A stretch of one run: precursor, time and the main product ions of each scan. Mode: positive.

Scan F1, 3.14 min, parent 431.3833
mass/charge | Rel. Int.
55.056 | 1
71.088 | 3
81.069 | 1
95.086 | 2
107.088 | 3
109.104 | 1
116.966 | 17
133.104 | 2
134.978 | 4
136.100 | 2
149.128 | 5
163.144 | 6
165.099 | 4
173.133 | 1
175.147 | 5
191.145 | 6
195.035 | 27
198.184 | 2
227.163 | 2
228.191 | 5
237.083 | 46
244.185 | 16
312.292 | 3
431.383 | 100

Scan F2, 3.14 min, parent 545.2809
mass/charge | Rel. Int.
98.987 | 2
165.031 | 6
183.043 | 19
228.285 | 1
229.002 | 33
361.094 | 2
379.109 | 16
433.771 | 2
435.165 | 100
545.274 | 46

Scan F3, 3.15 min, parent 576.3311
mass/charge | Rel. Int.
119.085 | 33
133.065 | 5
135.080 | 2
235.149 | 3
243.103 | 1
263.128 | 10
307.117 | 6
397.198 | 13
411.185 | 6
531.273 | 100
576.331 | 32

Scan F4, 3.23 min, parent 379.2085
mass/charge | Rel. Int.
81.068 | 9
149.020 | 28
159.110 | 12
173.129 | 3
215.182 | 3
217.017 | 7
251.198 | 21
261.147 | 7
276.967 | 4
308.220 | 30
326.226 | 100
336.181 | 8
338.203 | 47
344.237 | 37
362.254 | 52

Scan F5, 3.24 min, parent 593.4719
mass/charge | Rel. Int.
161.141 | 2
251.045 | 13
279.225 | 11
280.234 | 3
307.108 | 22
339.244 | 3
339.260 | 3
363.174 | 41
419.223 | 7
419.240 | 28
464.385 | 3
475.292 | 17
475.305 | 9
522.446 | 12
533.209 | 6
537.292 | 2
540.434 | 2
557.479 | 2
558.450 | 15
558.472 | 8
575.485 | 12
576.467 | 30
576.493 | 12
593.465 | 100

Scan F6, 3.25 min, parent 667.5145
mass/charge | Rel. Int.
195.033 | 1
309.211 | 12
323.085 | 1
323.224 | 46
327.220 | 6
341.236 | 21
359.248 | 1
369.292 | 1
383.250 | 6
383.266 | 1
401.256 | 1
605.525 | 1
607.496 | 52
625.506 | 5
667.516 | 100

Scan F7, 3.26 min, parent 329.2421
mass/charge | Rel. Int.
59.058 | 1
59.065 | 2
294.218 | 4
312.224 | 2
329.243 | 100

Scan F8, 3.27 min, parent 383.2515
mass/charge | Rel. Int.
81.070 | 2
93.071 | 1
98.977 | 1
191.176 | 2
253.145 | 1
322.200 | 2
323.225 | 100
341.236 | 31
342.243 | 1
359.241 | 1
365.315 | 2
383.253 | 68

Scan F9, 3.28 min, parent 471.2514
mass/charge | Rel. Int.
328.292 | 10
429.049 | 4
436.286 | 17
471.251 | 100

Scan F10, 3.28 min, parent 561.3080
mass/charge | Rel. Int.
217.019 | 100
235.028 | 3
367.288 | 6
501.275 | 3
561.313 | 52

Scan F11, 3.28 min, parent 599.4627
mass/charge | Rel. Int.
163.112 | 2
203.144 | 1
204.147 | 2
205.157 | 1
219.173 | 51
220.176 | 67
221.179 | 21
221.252 | 1
281.255 | 1
457.323 | 1
526.330 | 1
528.496 | 1
546.468 | 2
546.498 | 5
564.510 | 3
581.459 | 2
582.384 | 9
582.505 | 1
597.517 | 1
599.460 | 100

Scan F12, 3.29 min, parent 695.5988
mass/charge | Rel. Int.
59.061 | 2
59.067 | 2
217.017 | 3
350.303 | 7
351.309 | 100
411.040 | 11
411.057 | 3
429.043 | 3
635.447 | 12
695.595 | 32

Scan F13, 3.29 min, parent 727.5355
mass/charge | Rel. Int.
309.210 | 11
323.227 | 17
327.222 | 5
341.237 | 7
383.253 | 14
401.249 | 3
441.979 | 1
443.266 | 21
607.491 | 31
625.505 | 3
667.514 | 100
685.524 | 4
686.487 | 2
727.540 | 10

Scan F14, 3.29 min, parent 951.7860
mass/charge | Rel. Int.
309.208 | 3
323.226 | 4
327.222 | 2
341.238 | 2
383.242 | 1
607.486 | 14
667.514 | 100
685.506 | 3
891.726 | 3
891.758 | 10
951.783 | 20

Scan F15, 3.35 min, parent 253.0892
mass/charge | Rel. Int.
59.063 | 55
88.936 | 2
114.953 | 3
116.968 | 58
134.977 | 6
152.990 | 3
195.036 | 100
253.089 | 13

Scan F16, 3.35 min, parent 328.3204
mass/charge | Rel. Int.
57.070 | 2
62.062 | 6
75.028 | 2
85.103 | 2
85.110 | 1
95.090 | 1
117.081 | 3
177.117 | 3
195.041 | 1
219.102 | 2
231.224 | 3
267.260 | 6
286.208 | 2
293.203 | 5
293.256 | 8
310.304 | 9
311.144 | 2
311.178 | 2
311.224 | 10
311.250 | 2
311.293 | 15
328.318 | 100

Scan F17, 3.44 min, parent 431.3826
mass/charge | Rel. Int.
59.063 | 2
81.075 | 2
83.088 | 2
93.068 | 2
116.966 | 22
123.118 | 2
134.981 | 5
147.116 | 3
152.993 | 4
161.037 | 10
173.135 | 3
175.148 | 6
181.160 | 2
193.159 | 4
195.035 | 59
198.184 | 2
208.167 | 3
209.152 | 3
211.177 | 4
226.176 | 2
227.159 | 6
227.180 | 3
228.195 | 15
237.083 | 100
244.192 | 11
244.249 | 5
245.164 | 2
312.300 | 13
371.159 | 4
413.093 | 2
413.307 | 2
413.342 | 2
414.228 | 4
414.283 | 4
414.314 | 4
431.382 | 99

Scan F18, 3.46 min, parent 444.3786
mass/charge | Rel. Int.
59.063 | 57
100.113 | 3
121.063 | 1
133.086 | 1
175.923 | 1
193.201 | 1
199.070 | 1
250.177 | 3
279.967 | 1
309.211 | 2
310.211 | 2
310.230 | 1
311.285 | 2
315.177 | 3
323.227 | 5
324.229 | 12
328.217 | 2
341.232 | 3
342.243 | 5
347.309 | 2
364.344 | 3
381.380 | 1
384.250 | 5
399.249 | 4
399.340 | 3
409.296 | 1
409.325 | 1
409.372 | 5
427.237 | 1
427.258 | 1
427.302 | 4
444.379 | 100

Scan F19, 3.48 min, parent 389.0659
mass/charge | Rel. Int.
116.968 | 23
134.979 | 3
152.988 | 2
195.036 | 100
329.010 | 2
371.052 | 22
389.066 | 6

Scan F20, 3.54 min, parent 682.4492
mass/charge | Rel. Int.
59.062 | 9
119.085 | 6
133.067 | 6
165.029 | 3
235.149 | 4
237.158 | 4
279.112 | 3
279.133 | 6
307.119 | 6
353.189 | 7
411.188 | 2
525.208 | 5
531.273 | 14
562.215 | 4
581.280 | 29
585.469 | 3
608.268 | 6
622.430 | 3
637.302 | 17
637.340 | 100
665.335 | 42
682.453 | 85

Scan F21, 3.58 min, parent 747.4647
mass/charge | Rel. Int.
133.062 | 2
163.112 | 3
177.092 | 24
178.091 | 6
184.069 | 3
195.036 | 6
248.106 | 4
276.100 | 14
294.106 | 5
382.149 | 6
400.145 | 5
438.201 | 17
456.226 | 1
506.173 | 16
506.198 | 37
548.316 | 4
553.416 | 5
562.254 | 43
600.296 | 13
618.313 | 100
674.372 | 44
685.313 | 6
730.447 | 26
747.464 | 36

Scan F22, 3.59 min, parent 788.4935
mass/charge | Rel. Int.
59.063 | 6
184.072 | 5
788.495 | 100

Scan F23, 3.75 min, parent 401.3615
mass/charge | Rel. Int.
57.077 | 2
59.062 | 4
67.056 | 14
71.094 | 1
81.071 | 4
95.088 | 2
109.102 | 87
127.111 | 18
141.052 | 2
163.115 | 1
239.236 | 11
240.229 | 1
257.182 | 3
267.161 | 1
272.157 | 2
289.066 | 6
289.073 | 1
289.088 | 1
296.955 | 7
311.300 | 1
312.309 | 3
341.026 | 2
343.290 | 3
365.338 | 56
366.109 | 1
383.351 | 100
383.382 | 4
384.286 | 3
384.312 | 4
384.347 | 1

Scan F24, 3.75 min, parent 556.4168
mass/charge | Rel. Int.
57.037 | 2
77.004 | 3
89.060 | 2
100.111 | 2
119.080 | 3
133.067 | 20
177.090 | 100
177.111 | 7
195.029 | 14
225.060 | 7
259.068 | 1
259.087 | 5
282.053 | 3
283.045 | 12
324.237 | 4
356.067 | 5
357.069 | 12
371.100 | 9
371.212 | 65
373.108 | 21
382.305 | 5
452.130 | 2
494.232 | 4
496.233 | 16
521.404 | 6
539.292 | 13
539.383 | 4

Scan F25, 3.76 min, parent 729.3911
mass/charge | Rel. Int.
59.064 | 5
607.096 | 4
729.394 | 100

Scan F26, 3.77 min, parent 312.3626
mass/charge | Rel. Int.
57.073 | 3
58.064 | 1
60.086 | 4
88.074 | 1
102.094 | 8
118.086 | 37
144.138 | 1
165.056 | 1
175.113 | 3
221.123 | 2
256.261 | 26
295.184 | 6
312.362 | 100

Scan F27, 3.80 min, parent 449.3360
mass/charge | Rel. Int.
59.062 | 50
255.111 | 4
256.974 | 4
346.933 | 3
414.331 | 5
449.340 | 100

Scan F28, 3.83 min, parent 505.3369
mass/charge | Rel. Int.
59.062 | 27
117.068 | 3
133.063 | 17
187.151 | 6
188.148 | 4
195.036 | 8
196.036 | 3
338.220 | 2
408.340 | 8
425.370 | 6
429.365 | 6
487.422 | 4
488.279 | 4
488.314 | 20
505.332 | 100

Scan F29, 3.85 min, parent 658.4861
mass/charge | Rel. Int.
89.063 | 1
133.064 | 1
133.085 | 1
177.091 | 23
221.114 | 1
459.257 | 4
459.292 | 1
598.397 | 1
598.416 | 3
598.437 | 2
641.360 | 1
658.487 | 100

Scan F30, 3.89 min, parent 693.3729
mass/charge | Rel. Int.
59.064 | 5
184.076 | 2
185.072 | 1
358.305 | 5
597.409 | 1
633.261 | 3
633.398 | 5
633.425 | 3
675.441 | 1
691.259 | 2
693.376 | 100

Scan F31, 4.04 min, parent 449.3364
mass/charge | Rel. Int.
59.063 | 59
59.983 | 1
114.091 | 1
116.968 | 2
195.036 | 4
215.080 | 2
255.003 | 2
286.238 | 1
344.912 | 2
388.870 | 1
389.254 | 6
431.008 | 2
449.341 | 100

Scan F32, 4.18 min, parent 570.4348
mass/charge | Rel. Int.
97.104 | 1
101.059 | 1
133.064 | 5
133.084 | 2
177.091 | 50
181.150 | 1
193.166 | 1
219.211 | 1
237.218 | 1
245.238 | 1
255.226 | 2
263.234 | 2
279.236 | 1
283.257 | 1
371.212 | 15
377.343 | 1
391.286 | 1
414.956 | 1
428.981 | 1
457.053 | 1
489.461 | 11
499.438 | 2
507.473 | 2
517.442 | 2
517.464 | 7
517.487 | 3
535.467 | 6
535.491 | 2
553.417 | 3
553.477 | 18
570.435 | 100

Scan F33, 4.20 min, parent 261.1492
mass/charge | Rel. Int.
55.058 | 3
82.077 | 4
98.976 | 100
99.978 | 46
113.074 | 9
140.009 | 44
158.016 | 21
158.995 | 46
159.974 | 16
160.004 | 26
160.037 | 10
201.041 | 12
219.047 | 12

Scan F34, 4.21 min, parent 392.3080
mass/charge | Rel. Int.
57.074 | 2
71.088 | 4
72.090 | 1
113.135 | 2
121.027 | 2
122.035 | 1
149.024 | 100
150.026 | 52
167.034 | 14
168.040 | 8
262.153 | 3
279.159 | 3
280.162 | 7

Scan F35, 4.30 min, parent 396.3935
mass/charge | Rel. Int.
55.058 | 2
57.071 | 2
59.063 | 100
59.083 | 1
71.089 | 5
99.044 | 1
101.059 | 9
113.134 | 4
119.090 | 2
121.105 | 2
131.067 | 2
149.023 | 67
249.075 | 9
261.145 | 7
267.084 | 4
275.935 | 2
319.291 | 2
361.341 | 2
379.211 | 30
379.245 | 2
379.299 | 3
396.392 | 48

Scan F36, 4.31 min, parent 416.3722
mass/charge | Rel. Int.
57.070 | 1
59.064 | 8
199.070 | 5
255.195 | 11
299.161 | 19
304.092 | 3
319.278 | 9
343.131 | 10
381.341 | 29
399.247 | 85
399.279 | 10
399.289 | 17
399.335 | 38
399.357 | 7
416.371 | 100

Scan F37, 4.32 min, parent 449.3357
mass/charge | Rel. Int.
58.910 | 1
59.064 | 89
116.966 | 3
195.031 | 2
372.991 | 2
388.974 | 4
449.334 | 100

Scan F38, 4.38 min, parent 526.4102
mass/charge | Rel. Int.
89.061 | 1
133.064 | 8
133.083 | 3
177.090 | 62
327.186 | 28
375.257 | 1
491.436 | 1
509.374 | 2
509.407 | 3
526.412 | 100

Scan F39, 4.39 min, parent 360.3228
mass/charge | Rel. Int.
69.077 | 5
77.040 | 1
105.033 | 10
163.073 | 24
239.235 | 4
268.299 | 4
325.305 | 6
343.160 | 7
360.322 | 100

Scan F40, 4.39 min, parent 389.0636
mass/charge | Rel. Int.
116.968 | 19
134.979 | 3
152.986 | 2
195.035 | 100
329.005 | 2
371.052 | 25
389.063 | 11

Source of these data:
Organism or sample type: Homo sapiens
Study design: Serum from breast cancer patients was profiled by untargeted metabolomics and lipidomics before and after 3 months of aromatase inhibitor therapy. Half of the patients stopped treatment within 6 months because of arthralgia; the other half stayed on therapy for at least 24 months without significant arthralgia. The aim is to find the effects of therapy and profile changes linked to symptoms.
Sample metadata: method: positive mode; treatment: before aromatase inhibitor therapy; clinical group: no significant arthralgia, stayed on therapy; time: baseline; material: serum
Data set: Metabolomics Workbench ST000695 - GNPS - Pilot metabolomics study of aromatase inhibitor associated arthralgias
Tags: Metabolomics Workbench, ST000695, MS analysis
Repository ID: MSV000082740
